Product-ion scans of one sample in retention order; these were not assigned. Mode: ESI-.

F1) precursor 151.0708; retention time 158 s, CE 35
43.060 (38), 44.066 (38), 51.943 (41), 60.072 (39), 86.051 (358), 88.066 (999), 90.014 (36), 106.077 (650), 106.138 (35), 151.070 (120)

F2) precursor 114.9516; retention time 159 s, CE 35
41.998 (146), 44.998 (154), 47.002 (207), 68.995 (393), 79.108 (59), 89.890 (63), 97.931 (815), 114.951 (999)

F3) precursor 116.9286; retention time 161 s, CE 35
73.029 (62), 99.925 (999), 116.928 (631)

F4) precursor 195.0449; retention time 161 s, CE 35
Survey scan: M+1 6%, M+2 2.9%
54.950 (93), 60.053 (179), 61.059 (217), 87.042 (173), 88.015 (375), 88.048 (562), 89.021 (999), 89.054 (164), 90.027 (158), 96.960 (407), 104.928 (204), 112.015 (230), 113.021 (772), 114.027 (531), 130.992 (127), 134.089 (93), 160.841 (618)

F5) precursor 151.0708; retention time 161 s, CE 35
44.998 (61), 50.073 (33), 63.003 (49), 86.051 (407), 88.066 (999), 106.077 (665), 151.070 (70)

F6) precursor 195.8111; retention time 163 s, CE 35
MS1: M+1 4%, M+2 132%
59.047 (85), 60.053 (127), 61.059 (163), 88.015 (209), 88.048 (224), 89.021 (532), 89.054 (104), 96.019 (91), 107.919 (99), 112.015 (168), 113.021 (397), 114.027 (322), 115.881 (106), 160.841 (999), 195.810 (153)

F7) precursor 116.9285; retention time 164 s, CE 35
73.029 (51), 99.925 (999), 116.928 (580)

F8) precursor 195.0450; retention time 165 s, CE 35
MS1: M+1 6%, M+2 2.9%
42.009 (138), 60.053 (303), 61.059 (360), 61.061 (110), 62.905 (96), 87.042 (165), 88.015 (506), 88.048 (638), 89.021 (819), 89.054 (163), 90.027 (108), 96.960 (406), 104.928 (292), 108.023 (126), 112.014 (316), 113.021 (878), 114.027 (487), 135.115 (108), 146.978 (106), 149.193 (110), 160.841 (999), 161.991 (117)

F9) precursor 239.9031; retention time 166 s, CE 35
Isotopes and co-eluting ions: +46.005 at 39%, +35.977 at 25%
45.029 (852), 50.982 (859), 66.990 (999), 91.963 (868), 164.143 (931)

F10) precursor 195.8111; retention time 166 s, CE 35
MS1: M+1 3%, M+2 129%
40.956 (70), 55.035 (61), 60.053 (152), 61.059 (79), 61.988 (124), 76.010 (71), 85.103 (65), 88.015 (238), 88.048 (178), 89.021 (431), 89.054 (122), 91.920 (77), 111.914 (86), 112.014 (129), 113.021 (350), 113.955 (85), 114.027 (266), 160.841 (999)

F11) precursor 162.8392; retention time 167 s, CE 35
44.998 (951), 50.950 (169), 52.940 (175), 59.013 (146), 118.918 (999), 118.992 (709), 134.913 (474), 145.890 (226), 162.838 (559)

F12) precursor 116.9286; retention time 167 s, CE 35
73.029 (55), 99.925 (999), 116.928 (579)

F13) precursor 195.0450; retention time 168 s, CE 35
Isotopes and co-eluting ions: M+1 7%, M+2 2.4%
44.025 (168), 44.998 (105), 60.053 (223), 61.059 (226), 67.009 (103), 87.042 (169), 88.015 (544), 88.048 (553), 89.021 (869), 89.054 (156), 90.027 (205), 93.089 (110), 96.960 (187), 104.928 (295), 112.014 (423), 112.956 (113), 113.021 (999), 114.027 (699), 130.992 (165), 147.933 (119), 160.842 (894)

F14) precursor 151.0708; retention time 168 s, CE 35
44.998 (63), 62.984 (37), 69.061 (34), 77.934 (38), 86.051 (408), 88.066 (999), 93.034 (56), 106.077 (700), 151.070 (112)

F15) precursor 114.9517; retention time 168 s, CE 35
41.998 (140), 44.998 (177), 47.002 (242), 49.038 (66), 68.995 (328), 89.875 (54), 96.940 (63), 97.931 (718), 114.951 (999)

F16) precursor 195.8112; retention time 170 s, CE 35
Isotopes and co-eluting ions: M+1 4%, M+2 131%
60.053 (181), 61.988 (160), 67.070 (124), 88.015 (236), 88.048 (416), 89.015 (128), 89.021 (487), 89.054 (147), 90.019 (123), 93.087 (130), 105.047 (101), 105.902 (101), 112.014 (231), 113.021 (552), 114.027 (208), 160.841 (999), 195.809 (120)

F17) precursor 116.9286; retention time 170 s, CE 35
73.029 (55), 99.925 (999), 116.928 (588)

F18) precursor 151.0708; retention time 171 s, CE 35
44.998 (65), 58.951 (34), 86.051 (374), 88.067 (999), 106.077 (665), 151.070 (98)

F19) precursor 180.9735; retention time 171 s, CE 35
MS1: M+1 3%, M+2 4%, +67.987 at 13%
44.998 (999), 49.004 (260), 53.972 (21), 68.995 (52), 90.904 (71), 92.919 (297), 92.993 (422), 112.985 (41), 121.984 (22), 136.983 (182)

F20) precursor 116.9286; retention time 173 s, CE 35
73.029 (67), 99.925 (999), 116.928 (559)

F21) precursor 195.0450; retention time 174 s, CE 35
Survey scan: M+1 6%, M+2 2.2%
42.009 (176), 44.998 (106), 48.040 (93), 60.053 (301), 61.059 (188), 75.926 (108), 88.014 (490), 88.048 (448), 89.021 (999), 89.054 (167), 90.027 (135), 96.960 (213), 104.928 (242), 112.015 (354), 113.021 (919), 114.027 (505), 130.992 (125), 160.841 (772)

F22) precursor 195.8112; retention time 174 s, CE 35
55.035 (89), 60.053 (154), 61.059 (165), 69.094 (104), 88.015 (254), 88.048 (254), 89.021 (395), 90.027 (101), 95.053 (100), 112.014 (125), 113.021 (396), 114.027 (280), 160.841 (999), 195.810 (192)

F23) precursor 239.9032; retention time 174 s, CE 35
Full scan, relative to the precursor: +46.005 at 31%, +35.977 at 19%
55.025 (501), 151.923 (687), 158.156 (596), 167.917 (999)

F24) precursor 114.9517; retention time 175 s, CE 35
44.998 (154), 47.002 (166), 68.995 (301), 71.013 (49), 97.931 (709), 114.951 (999)

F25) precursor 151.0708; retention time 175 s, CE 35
51.989 (32), 86.051 (311), 88.066 (999), 106.077 (633), 107.901 (37), 117.908 (44), 123.044 (35), 151.070 (82)

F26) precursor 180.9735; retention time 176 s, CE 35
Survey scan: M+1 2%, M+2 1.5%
44.998 (999), 49.004 (297), 68.995 (52), 90.904 (51), 92.919 (282), 92.993 (495), 112.985 (36), 136.983 (168), 141.149 (22)

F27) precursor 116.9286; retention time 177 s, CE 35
73.029 (63), 99.925 (999), 116.928 (588)

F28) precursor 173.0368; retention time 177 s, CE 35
41.998 (512), 44.998 (70), 65.998 (606), 84.957 (409), 98.936 (214), 100.952 (300), 111.081 (22), 116.947 (999), 128.877 (50), 128.947 (127), 129.010 (437), 144.942 (55)

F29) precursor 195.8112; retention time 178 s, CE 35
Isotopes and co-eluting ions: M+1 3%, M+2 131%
44.062 (106), 60.053 (152), 61.059 (146), 66.898 (145), 87.042 (162), 87.912 (119), 88.015 (280), 88.048 (394), 89.021 (644), 89.054 (143), 89.916 (180), 112.015 (150), 113.021 (580), 114.027 (354), 160.841 (999)

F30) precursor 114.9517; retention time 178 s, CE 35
41.998 (107), 44.998 (150), 47.002 (143), 49.035 (51), 68.995 (249), 69.922 (50), 71.014 (47), 97.931 (500), 113.107 (51), 114.951 (999)

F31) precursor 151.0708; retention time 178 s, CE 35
44.998 (73), 48.938 (33), 77.997 (38), 80.878 (44), 86.051 (374), 88.066 (999), 88.988 (41), 90.889 (40), 106.077 (619), 117.033 (40), 151.070 (78)

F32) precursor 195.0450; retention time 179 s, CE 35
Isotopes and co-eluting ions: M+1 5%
44.998 (153), 51.956 (145), 60.053 (406), 61.059 (209), 61.988 (147), 87.042 (191), 88.015 (552), 88.017 (146), 88.048 (554), 89.021 (940), 89.054 (189), 96.960 (249), 104.928 (353), 111.035 (126), 112.014 (432), 113.021 (999), 114.027 (671), 160.841 (851)

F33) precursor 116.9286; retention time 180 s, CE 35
73.029 (70), 99.925 (999), 116.928 (568)

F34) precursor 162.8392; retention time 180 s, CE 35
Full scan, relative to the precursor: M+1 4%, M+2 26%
44.998 (961), 71.943 (173), 92.995 (196), 118.918 (999), 118.992 (710), 134.913 (538), 145.890 (248), 162.838 (685)

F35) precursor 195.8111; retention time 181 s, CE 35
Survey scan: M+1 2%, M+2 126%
43.058 (127), 52.929 (123), 53.960 (142), 60.053 (164), 61.988 (174), 67.018 (120), 88.015 (257), 88.048 (393), 89.021 (766), 89.054 (179), 112.014 (260), 113.021 (516), 114.027 (367), 155.982 (129), 160.841 (999)

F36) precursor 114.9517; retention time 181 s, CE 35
41.998 (81), 44.998 (134), 47.002 (156), 47.911 (48), 68.995 (191), 81.901 (51), 85.948 (52), 96.941 (58), 97.931 (588), 99.873 (46), 114.951 (999)

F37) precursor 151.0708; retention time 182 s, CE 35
44.998 (65), 75.980 (34), 86.051 (365), 88.066 (999), 106.077 (588), 151.070 (79)

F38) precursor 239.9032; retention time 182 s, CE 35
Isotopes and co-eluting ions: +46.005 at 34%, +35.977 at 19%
52.961 (936), 70.060 (999), 98.125 (968), 136.829 (930)

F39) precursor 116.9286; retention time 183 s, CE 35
73.029 (66), 99.925 (999), 116.928 (609)

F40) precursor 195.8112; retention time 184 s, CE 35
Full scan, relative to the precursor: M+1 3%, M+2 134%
55.010 (92), 59.047 (123), 60.053 (103), 62.063 (91), 70.069 (80), 74.046 (75), 88.015 (179), 88.048 (233), 89.021 (404), 92.871 (77), 98.918 (98), 112.015 (140), 113.021 (356), 114.027 (244), 160.841 (999), 195.810 (108)

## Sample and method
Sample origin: Homo sapiens
Acquired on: Thermo Orbitrap Fusion Lumos Tribrid
Study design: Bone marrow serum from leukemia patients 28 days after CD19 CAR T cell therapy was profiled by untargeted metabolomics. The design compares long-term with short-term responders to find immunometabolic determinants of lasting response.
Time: day 28 after CAR T infusion
Method: reversed-phase negative
Treatment: CD19 CAR T cell therapy
Material: bone marrow serum
Clinical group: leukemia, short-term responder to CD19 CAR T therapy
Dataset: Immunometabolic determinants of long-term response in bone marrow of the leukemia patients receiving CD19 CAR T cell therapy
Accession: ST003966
